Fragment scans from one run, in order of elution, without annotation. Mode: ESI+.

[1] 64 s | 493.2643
ABUNDANT, over 30%	343.1899
LESS ABUNDANT, 10 to 30%	344.1933 / 493.2631
LOW ABUNDANCE, up to 10%	168.0800 / 185.1109 / 196.0237 / 214.0372 / 341.1747 / 342.1644 / 345.1982 / 357.1721 / 456.1159 / 458.1129

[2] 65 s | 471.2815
ABUNDANT, over 30%	136.0515 / 168.0807 / 185.1091 / 321.2068
LESS ABUNDANT, 10 to 30%	151.0525 / 153.0791 / 169.0833
LOW ABUNDANCE, up to 10%	79.0212 / 135.0559 / 137.0560 / 200.0186 / 214.0360 / 335.1847 / 343.1905

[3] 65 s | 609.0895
ABUNDANT, over 30%	196.0241 / 214.0363
LESS ABUNDANT, 10 to 30%	171.9852 / 178.0112
LOW ABUNDANCE, up to 10%	107.0573 / 141.9737 / 143.0383 / 150.0146 / 153.9732 / 159.9845 / 197.0270 / 198.0209 / 207.0139 / 215.0392

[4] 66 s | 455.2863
ABUNDANT, over 30%	168.0806
LESS ABUNDANT, 10 to 30%	79.0218 / 136.0512 / 169.0835 / 185.1086 / 321.2070
LOW ABUNDANCE, up to 10%	91.0241 / 93.0390 / 95.0190 / 105.0414 / 107.0571 / 135.0560 / 153.0789 / 322.2095

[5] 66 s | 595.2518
ABUNDANT, over 30%	161.0350 / 263.0544 / 363.1118
LESS ABUNDANT, 10 to 30%	189.0686 / 193.0644 / 264.0583 / 289.1307 / 321.1572 / 345.1016 / 364.1126 / 429.1596 / 463.1721
LOW ABUNDANCE, up to 10%	430.1603 / 563.2207

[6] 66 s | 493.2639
ABUNDANT, over 30%	343.1911 / 493.2633
LESS ABUNDANT, 10 to 30%	357.1691
LOW ABUNDANCE, up to 10%	100.0821 / 136.0519 / 168.0806 / 185.1092 / 214.0351 / 321.2074 / 342.1583 / 344.1934 / 358.1736 / 369.1727 / 456.1176

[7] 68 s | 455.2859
ABUNDANT, over 30%	168.0806
LESS ABUNDANT, 10 to 30%	79.0219 / 136.0509 / 185.1086 / 321.2073
LOW ABUNDANCE, up to 10%	91.0237 / 95.0192 / 105.0411 / 107.0572 / 135.0553 / 137.0542 / 153.0798 / 169.0833 / 322.2092

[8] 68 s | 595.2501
ABUNDANT, over 30%	161.0350 / 263.0546 / 363.1153 / 429.1602
LESS ABUNDANT, 10 to 30%	189.0677 / 191.0844 / 193.0638 / 261.0968 / 264.0581 / 289.1323 / 321.1565 / 345.0987 / 364.1121 / 463.1667

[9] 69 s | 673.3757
ABUNDANT, over 30%	177.0672 / 207.0821 / 248.1146 / 276.1102 / 283.1392
LESS ABUNDANT, 10 to 30%	100.0830 / 164.0861 / 208.0818 / 249.1171 / 277.1136 / 284.1444 / 403.2144 / 516.3038 / 639.2432

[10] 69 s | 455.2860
ABUNDANT, over 30%	168.0805
LESS ABUNDANT, 10 to 30%	79.0216 / 95.0188 / 136.0508 / 169.0839 / 185.1089 / 321.2067
LOW ABUNDANCE, up to 10%	91.0236 / 105.0412 / 107.0569 / 135.0553 / 153.0793 / 186.1124 / 322.2091

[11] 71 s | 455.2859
ABUNDANT, over 30%	168.0806
LESS ABUNDANT, 10 to 30%	79.0215 / 91.0237 / 95.0193 / 136.0513 / 169.0839 / 185.1090 / 321.2087
LOW ABUNDANCE, up to 10%	105.0413 / 107.0572 / 108.0541 / 135.0557 / 153.0786 / 322.2101

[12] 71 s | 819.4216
ABUNDANT, over 30%	150.0686 / 192.0831 / 220.0795 / 334.1559 / 377.2334 / 405.2314 / 433.2268 / 610.3097 / 611.3125
LESS ABUNDANT, 10 to 30%	221.0822 / 387.1836 / 406.2367 / 434.2284 / 480.2885

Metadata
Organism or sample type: Moorena bouillonii
Mass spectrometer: impact HD
Shrimp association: shrimp
Latitude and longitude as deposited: 15.16 N, 145.76 E
Extract: dichloromethane-methanol (2:1)
Setting: Saipan
Material: cyanobacterial biomass
Data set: Moorena bouillonii extracts
Keywords: Cyanobacterium, Moorena bouillonii
MassIVE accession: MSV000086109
